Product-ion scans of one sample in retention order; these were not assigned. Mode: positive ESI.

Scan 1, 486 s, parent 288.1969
133.047:12; 146.063:17; 147.058:18; 175.066:55; 186.053:34; 187.051:12; 188.072:25; 189.079:17; 198.089:11; 199.086:13; 200.071:14; 202.085:12; 215.089:11; 244.268:10; 286.181:100

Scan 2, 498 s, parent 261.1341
146.060:19; 147.068:25; 174.060:16; 175.065:100; 176.059:35; 188.067:32; 189.070:14

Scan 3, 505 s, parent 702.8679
90.977:9; 149.108:4; 158.967:19; 159.189:6; 175.140:6; 226.953:100; 227.970:5; 294.931:5; 296.985:5; 353.969:5; 362.934:10; 363.920:7; 365.929:4; 374.071:6; 422.386:7; 430.909:6; 439.214:5; 489.369:4; 497.260:4; 498.279:5; 507.140:5; 560.737:8; 591.409:4; 645.380:6; 646.406:5; 646.584:6

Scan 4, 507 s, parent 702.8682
90.974:8; 158.962:28; 226.954:100; 294.938:6; 362.929:14; 566.090:3

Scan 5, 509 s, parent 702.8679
90.979:17; 158.965:40; 201.125:5; 226.873:5; 226.951:100; 244.021:4; 362.929:19; 363.938:4; 412.356:6; 430.918:11; 431.921:3; 498.888:4; 542.945:4; 565.089:4; 566.909:3; 645.368:6

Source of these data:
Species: Pseudomonas aeruginosa
Acquired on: microTOF LC
Study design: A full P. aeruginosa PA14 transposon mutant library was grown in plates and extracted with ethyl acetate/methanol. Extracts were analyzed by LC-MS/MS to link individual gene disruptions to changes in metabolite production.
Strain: PA14
Extract: ethyl acetate/methanol
Genotype: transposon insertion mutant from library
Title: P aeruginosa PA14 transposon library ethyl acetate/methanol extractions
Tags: proteomics
